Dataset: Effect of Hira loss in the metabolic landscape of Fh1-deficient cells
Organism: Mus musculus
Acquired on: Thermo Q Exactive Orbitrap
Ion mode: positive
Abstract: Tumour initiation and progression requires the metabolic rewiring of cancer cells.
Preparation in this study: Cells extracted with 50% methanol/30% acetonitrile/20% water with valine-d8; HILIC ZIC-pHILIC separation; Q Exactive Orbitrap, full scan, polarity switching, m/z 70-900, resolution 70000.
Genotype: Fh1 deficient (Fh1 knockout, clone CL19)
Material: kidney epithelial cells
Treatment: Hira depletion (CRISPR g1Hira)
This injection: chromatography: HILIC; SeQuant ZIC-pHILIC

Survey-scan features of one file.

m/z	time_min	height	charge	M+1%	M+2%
578.273	10.06	4.6e5	-	-	-
370.233	10.06	2.8e5	-	-	-
199.180	10.06	2.3e5	-	-	-
329.173	10.07	1.7e6	1	17	-
106.050	10.07	1.5e6	-	-	-
350.120	10.07	3.0e5	-	-	-
170.092	10.07	2.8e5	-	-	-
142.097	10.07	2.5e5	-	-	-
300.201	10.07	2.4e5	-	-	-
261.159	10.07	2.4e5	-	-	-
323.174	10.09	1.1e6	-	-	-
111.055	10.09	4.8e5	-	-	-
98.983	10.09	4.7e5	-	-	-
156.083	10.09	4.2e5	-	-	-
139.050	10.09	4.1e5	-	-	-
126.074	10.09	2.1e5	-	-	-
381.144	10.11	1.8e6	1	16	-
251.069	10.11	1.7e6	-	-	-
461.138	10.11	8.9e5	1	10	-
157.074	10.11	7.2e5	-	-	-
156.070	10.11	4.8e5	-	-	-
422.183	10.11	3.7e5	-	-	-
469.704	10.11	3.6e5	-	-	-
271.143	10.11	3.5e5	-	-	-
188.958	10.11	3.1e5	-	-	-
253.179	10.11	2.8e5	-	-	-
656.251	10.13	2.2e6	1	28	19
405.172	10.13	7.4e5	-	-	-
235.634	10.13	6.4e5	-	-	-
339.620	10.13	5.0e5	-	-	-
186.221	10.13	4.5e5	-	-	-
187.127	10.13	3.1e5	-	-	-
177.054	10.13	3.0e5	-	-	-
300.194	10.13	2.3e5	-	-	-
634.269	10.15	2.1e6	1	26	14
117.066	10.15	1.0e6	-	-	-
212.059	10.15	7.0e5	-	-	-
158.081	10.15	6.2e5	-	-	-
447.159	10.15	6.2e5	-	-	-
357.252	10.15	5.3e5	-	-	-
225.134	10.15	4.8e5	-	-	-
72.081	10.15	4.1e5	-	-	-
383.204	10.15	4.0e5	-	-	-
550.707	10.15	3.7e5	-	-	-
156.071	10.15	3.1e5	-	-	-
190.957	10.15	3.0e5	-	-	-
421.199	10.15	2.8e5	-	-	-
554.732	10.15	2.8e5	-	-	-
230.140	10.15	2.6e5	-	-	-
446.167	10.17	1.1e6	-	-	-
343.164	10.17	4.3e5	-	-	-
280.121	10.17	4.1e5	-	-	-
183.078	10.17	3.3e5	-	-	-
163.053	10.17	3.1e5	-	-	-
105.794	10.17	2.7e5	-	-	-
402.143	10.19	9.8e5	-	-	-
195.122	10.19	4.6e5	-	-	-
405.199	10.19	3.5e5	-	-	-
169.097	10.19	2.7e5	-	-	-
469.197	10.19	2.7e5	-	-	-
317.137	10.21	1.0e6	-	-	-
236.073	10.21	6.4e5	-	-	-
399.144	10.21	5.9e5	-	-	-
275.103	10.21	4.3e5	-	-	-
336.147	10.21	3.6e5	-	-	-
88.039	10.23	2.0e6	-	-	-
329.148	10.23	1.1e6	-	-	-
235.080	10.23	8.3e5	-	-	-
455.252	10.23	6.2e5	-	-	-
576.192	10.23	3.3e5	-	-	-
488.259	10.23	2.6e5	-	-	-
458.249	10.23	2.5e5	-	-	-
275.258	10.23	2.5e5	-	-	-
434.047	10.23	2.2e5	-	-	-
88.076	10.25	1.9e6	-	-	-
272.171	10.25	1.5e6	-	-	-
244.165	10.25	9.6e5	-	-	-
212.072	10.25	5.7e5	-	-	-
167.101	10.25	4.7e5	-	-	-
610.183	10.25	4.2e5	1	59	-
151.096	10.25	3.8e5	-	-	-
125.090	10.25	3.6e5	-	-	-
136.087	10.25	3.3e5	-	-	-
483.258	10.25	3.1e5	-	-	-
221.138	10.25	2.4e5	-	-	-
102.128	10.27	1.3e6	-	-	-
136.589	10.27	4.0e5	-	-	-
401.194	10.27	3.7e5	-	-	-
271.151	10.27	3.6e5	-	-	-
89.071	10.27	3.0e5	-	-	-
204.134	10.27	2.9e5	-	-	-
432.049	10.27	2.4e5	-	-	-
349.117	10.29	2.2e6	-	-	-
212.081	10.29	1.9e6	-	-	-
541.160	10.29	1.3e6	1	22	-
389.177	10.29	5.4e5	-	-	-
212.134	10.29	3.0e5	-	-	-
145.097	10.29	2.6e5	-	-	-
190.097	10.29	2.4e5	-	-	-
637.134	10.31	7.0e5	-	-	-
572.270	10.31	5.3e5	-	-	-
138.066	10.31	3.1e5	-	-	-
426.046	10.31	3.0e5	-	-	-
128.082	10.31	2.8e5	-	-	-
537.165	10.31	2.4e5	1	42	-
150.076	10.31	2.4e5	-	-	-
175.108	10.31	2.3e5	-	-	-
406.189	10.31	2.2e5	-	-	-
438.201	10.33	4.4e5	-	-	-
258.153	10.33	2.8e5	-	-	-
212.111	10.35	1.0e6	-	-	-
244.118	10.35	3.9e5	-	-	-
76.020	10.35	2.9e5	-	-	-
225.123	10.35	2.7e5	-	-	-
199.180	10.35	2.5e5	-	-	-
229.117	10.35	2.3e5	-	-	-
239.148	10.35	2.1e5	-	-	-
227.113	10.36	2.0e6	-	-	-
382.200	10.36	1.8e6	-	-	-
730.265	10.36	5.7e5	-	-	-
361.171	10.36	3.4e5	-	-	-
96.064	10.36	3.1e5	-	-	-
170.129	10.36	2.6e5	-	-	-
198.052	10.38	1.4e6	-	-	-
136.062	10.38	8.9e5	-	-	-
98.983	10.38	5.5e5	-	-	-
320.036	10.38	5.2e5	-	-	-
238.044	10.38	4.9e5	-	-	-
501.168	10.38	4.2e5	-	-	-
449.131	10.38	3.8e5	-	-	-
162.022	10.38	3.6e5	-	-	-
291.064	10.38	3.3e5	-	-	-
421.199	10.38	3.2e5	-	-	-
130.159	10.38	2.8e5	-	-	-
180.102	10.38	2.7e5	-	-	-
299.161	10.38	2.6e5	-	-	-
431.118	10.38	2.6e5	-	-	-
523.146	10.40	9.0e5	-	-	-
168.069	10.40	5.5e5	-	-	-
82.052	10.40	4.5e5	-	-	-
198.123	10.40	4.2e5	-	-	-
146.081	10.40	4.0e5	-	-	-
245.058	10.40	3.3e5	-	-	-
587.749	10.40	2.4e5	2	50	-
191.127	10.40	2.4e5	-	-	-
178.122	10.42	5.1e5	-	-	-
242.059	10.42	3.5e5	-	-	-
329.193	10.42	3.4e5	-	-	-
615.261	10.42	3.0e5	-	-	-
212.081	10.44	1.6e6	-	-	-
77.021	10.44	1.6e6	-	-	-
233.059	10.44	8.9e5	-	-	-
447.691	10.44	5.1e5	-	-	-
422.183	10.44	3.8e5	-	-	-
684.202	10.44	3.7e5	-	-	-
179.048	10.46	2.2e6	-	-	-
521.173	10.46	1.9e6	1	29	-
615.174	10.46	1.5e6	1	30	-
542.067	10.46	9.5e5	-	-	-
333.176	10.46	8.6e5	-	-	-
380.173	10.46	6.2e5	-	-	-
195.122	10.46	5.5e5	-	-	-
637.156	10.46	5.0e5	-	-	-
141.066	10.46	4.7e5	-	-	-
73.790	10.46	4.4e5	-	-	-
366.143	10.46	4.2e5	-	-	-
226.107	10.46	3.7e5	-	-	-
419.187	10.46	3.6e5	-	-	-
217.107	10.46	3.6e5	-	-	-
130.045	10.46	3.5e5	-	-	-
438.178	10.46	3.4e5	-	-	-
218.102	10.46	2.9e5	-	-	-
172.079	10.46	2.8e5	-	-	-
112.076	10.46	2.5e5	-	-	-
157.170	10.48	8.0e5	-	-	-
439.210	10.48	5.1e5	-	-	-
212.059	10.48	4.4e5	-	-	-
174.992	10.48	3.5e5	-	-	-
346.046	10.48	3.3e5	-	-	-
216.095	10.48	3.3e5	-	-	-
176.092	10.48	2.3e5	-	-	-
473.118	10.50	4.6e5	-	-	-
396.168	10.50	4.2e5	-	-	-
245.149	10.50	3.1e5	-	-	-
148.079	10.52	9.4e5	-	-	-
131.034	10.52	3.1e5	-	-	-
403.131	10.52	2.8e5	-	-	-
530.270	10.52	2.6e5	-	-	-
311.098	10.52	2.5e5	-	-	-
170.092	10.52	2.5e5	-	-	-
130.123	10.54	7.8e5	-	-	-
365.206	10.54	7.1e5	1	14	-
391.193	10.54	5.6e5	-	-	-
169.097	10.54	3.3e5	-	-	-
73.790	10.54	3.3e5	-	-	-
175.071	10.54	3.3e5	-	-	-
388.253	10.54	3.1e5	-	-	-
506.205	10.54	3.0e5	-	-	-
276.166	10.54	2.8e5	-	-	-
106.086	10.54	2.6e5	-	-	-
261.159	10.54	2.6e5	-	-	-
391.181	10.54	2.6e5	-	-	-
130.086	10.56	3.4e5	-	-	-
309.128	10.56	3.3e5	-	-	-
344.227	10.56	2.9e5	-	-	-
331.201	10.56	2.5e5	-	-	-
199.144	10.56	2.5e5	-	-	-
227.139	10.56	2.1e5	-	-	-
332.005	10.58	5.2e5	-	-	-
231.124	10.58	4.4e5	-	-	-
286.201	10.58	3.8e5	-	-	-
76.021	10.58	3.5e5	-	-	-
265.165	10.58	2.8e5	-	-	-
205.037	10.58	2.7e5	-	-	-
615.261	10.58	2.6e5	-	-	-
414.259	10.58	2.2e5	-	-	-
141.113	10.60	4.8e5	-	-	-
384.220	10.60	4.4e5	-	-	-
126.102	10.60	3.8e5	-	-	-
205.143	10.60	3.3e5	-	-	-
428.036	10.60	3.2e5	-	-	-
198.112	10.60	3.2e5	-	-	-
115.086	10.60	2.4e5	-	-	-
429.237	10.60	2.2e5	-	-	-
190.097	10.60	2.2e5	-	-	-
257.149	10.61	1.3e6	-	-	-
387.190	10.61	1.0e6	1	28	-
401.247	10.61	5.0e5	-	-	-
116.070	10.61	4.9e5	-	-	-
469.070	10.61	4.4e5	-	-	-
218.149	10.61	4.1e5	-	-	-
212.130	10.61	3.5e5	-	-	-
212.057	10.61	3.3e5	-	-	-
156.138	10.61	3.2e5	-	-	-
505.221	10.61	2.8e5	-	-	-
120.081	10.61	2.7e5	-	-	-
185.092	10.61	2.6e5	-	-	-
336.180	10.61	2.5e5	-	-	-
299.161	10.61	2.4e5	-	-	-
162.043	10.61	2.2e5	-	-	-
173.092	10.61	2.1e5	-	-	-
143.118	10.61	2.1e5	-	-	-
86.071	10.61	2.0e5	-	-	-
194.117	10.63	2.1e6	-	-	-
190.107	10.63	1.2e6	-	-	-
113.071	10.63	9.3e5	-	-	-
360.150	10.63	8.3e5	-	-	-
486.280	10.63	4.0e5	-	-	-
92.071	10.63	4.0e5	-	-	-
288.144	10.63	3.9e5	-	-	-
391.284	10.63	3.9e5	-	-	-
129.102	10.63	3.8e5	-	-	-
212.126	10.63	3.3e5	-	-	-
232.117	10.63	3.1e5	-	-	-
246.133	10.63	3.1e5	-	-	-
317.154	10.63	2.9e5	-	-	-
374.062	10.63	2.8e5	-	-	-
190.957	10.63	2.8e5	-	-	-
237.169	10.63	2.4e5	-	-	-
234.133	10.63	2.4e5	-	-	-
163.053	10.63	2.3e5	-	-	-
253.179	10.63	2.3e5	-	-	-
164.092	10.63	2.1e5	-	-	-
332.068	10.63	2.1e5	-	-	-
145.985	10.63	2.0e5	-	-	-
249.108	10.65	1.7e6	-	-	-
241.154	10.65	9.7e5	-	-	-
246.156	10.65	6.1e5	-	-	-
344.034	10.65	5.2e5	-	-	-
248.160	10.65	4.4e5	-	-	-
142.086	10.65	4.1e5	-	-	-
325.113	10.65	4.0e5	-	-	-
109.076	10.65	3.8e5	-	-	-
466.146	10.65	2.9e5	-	-	-
460.195	10.65	2.4e5	-	-	-
74.060	10.67	8.5e5	-	-	-
378.150	10.67	7.5e5	-	-	-
304.113	10.67	5.9e5	-	-	-
313.175	10.67	5.8e5	-	-	-
363.187	10.67	4.6e5	-	-	-
236.073	10.67	4.5e5	-	-	-
168.113	10.67	4.1e5	-	-	-
255.058	10.67	3.7e5	-	-	-
172.097	10.67	3.2e5	-	-	-
235.154	10.67	3.2e5	-	-	-
297.159	10.67	2.8e5	-	-	-
154.086	10.67	2.4e5	-	-	-
240.142	10.67	2.4e5	-	-	-
275.258	10.67	2.3e5	-	-	-
158.165	10.67	2.1e5	-	-	-
256.165	10.67	2.0e5	-	-	-
88.076	10.69	2.0e6	-	-	-
263.087	10.69	2.0e6	1	12	-
212.109	10.69	1.3e6	1	17	-
279.159	10.69	7.0e5	-	-	-
111.117	10.69	6.0e5	-	-	-
212.075	10.69	5.6e5	-	-	-
496.157	10.69	3.6e5	-	-	-
193.133	10.69	3.5e5	-	-	-
125.107	10.69	3.3e5	-	-	-
127.086	10.69	3.2e5	-	-	-
243.137	10.69	3.0e5	-	-	-
370.233	10.69	2.8e5	-	-	-
169.086	10.69	2.0e5	-	-	-
432.279	10.69	2.0e5	-	-	-
155.081	10.69	2.0e5	-	-	-
365.105	10.71	1.1e6	-	-	-
187.107	10.71	1.0e6	-	-	-
316.161	10.71	6.1e5	-	-	-
576.193	10.71	6.0e5	-	-	-
228.123	10.71	5.5e5	-	-	-
139.050	10.71	4.3e5	-	-	-
405.199	10.71	3.4e5	-	-	-
459.247	10.71	3.1e5	-	-	-
117.066	10.71	3.0e5	-	-	-
212.121	10.71	3.0e5	-	-	-
288.225	10.71	2.9e5	-	-	-
180.159	10.71	2.9e5	-	-	-
122.081	10.71	2.9e5	-	-	-
372.065	10.71	2.8e5	-	-	-
285.069	10.71	2.8e5	-	-	-
137.115	10.71	2.7e5	-	-	-
221.138	10.71	2.6e5	-	-	-
262.143	10.71	2.5e5	-	-	-
300.201	10.71	2.2e5	-	-	-
348.028	10.71	2.1e5	-	-	-
298.096	10.73	6.2e5	-	-	-
144.065	10.73	5.3e5	-	-	-
433.203	10.73	4.1e5	-	-	-
517.217	10.73	3.8e5	-	-	-
332.185	10.73	3.4e5	-	-	-
99.055	10.73	3.2e5	-	-	-
219.097	10.73	3.0e5	-	-	-
200.173	10.73	2.9e5	-	-	-
161.092	10.73	2.8e5	-	-	-
145.133	10.73	2.6e5	-	-	-
219.174	10.75	4.7e5	-	-	-
158.154	10.75	4.1e5	-	-	-
162.076	10.77	1.5e6	-	-	-
343.123	10.77	6.7e5	-	-	-
126.055	10.77	4.4e5	-	-	-
224.185	10.77	4.4e5	-	-	-
491.156	10.79	2.2e6	1	21	-
134.045	10.79	1.6e6	-	-	-
98.983	10.79	8.9e5	-	-	-
353.206	10.79	3.9e5	-	-	-
97.040	10.79	3.5e5	-	-	-
412.112	10.81	2.5e5	-	-	-
513.139	10.83	7.0e5	-	-	-
587.247	10.85	4.3e5	-	-	-
80.973	10.85	3.8e5	-	-	-
473.138	10.88	2.3e6	1	22	-
377.150	10.88	1.1e6	-	-	-
71.072	10.88	5.9e5	-	-	-
184.092	10.90	1.7e6	-	-	-
264.047	10.90	1.4e6	-	-	-
184.052	10.90	1.1e6	-	-	-
86.096	10.90	8.8e5	-	-	-
184.121	10.90	6.7e5	-	-	-
98.983	10.92	2.2e6	-	-	-
140.011	10.92	7.3e5	-	-	-
354.178	10.92	3.2e5	-	-	-
98.789	10.92	3.1e5	-	-	-
114.091	10.94	1.8e6	-	-	-
263.054	10.94	1.8e6	-	-	-
156.042	10.94	1.0e6	-	-	-
86.095	10.94	8.4e5	-	-	-
242.126	10.96	8.7e5	-	-	-
193.143	10.96	8.7e5	-	-	-
104.110	10.96	3.1e5	-	-	-
263.049	10.98	1.6e6	-	-	-
264.054	10.98	7.3e5	-	-	-
98.983	11.00	1.8e6	-	-	-
389.121	11.00	1.5e6	-	-	-
339.108	11.00	9.9e5	-	-	-
86.096	11.00	9.4e5	-	-	-
425.044	11.00	6.8e5	-	-	-
768.120	11.00	5.9e5	-	-	-
88.076	11.02	1.5e6	-	-	-
456.200	11.02	1.3e6	-	-	-
184.040	11.02	6.9e5	-	-	-
395.174	11.04	3.3e5	-	-	-
606.248	11.06	1.9e6	-	-	-
184.089	11.06	1.7e6	-	-	-
638.192	11.06	6.7e5	-	-	-
105.104	11.06	4.7e5	-	-	-
106.112	11.06	2.2e5	-	-	-
306.075	11.06	2.1e5	-	-	-
184.094	11.08	8.3e5	-	-	-
384.114	11.08	8.2e5	-	-	-
166.026	11.08	8.2e5	-	-	-
178.122	11.08	5.9e5	-	-	-
84.064	11.08	5.7e5	-	-	-
184.020	11.08	2.3e5	-	-	-
125.107	11.08	2.1e5	-	-	-
397.155	11.10	1.7e6	-	-	-
428.108	11.10	1.2e6	-	-	-
656.251	11.10	5.2e5	-	-	-
628.230	11.12	6.3e5	-	-	-
354.178	11.12	3.1e5	-	-	-
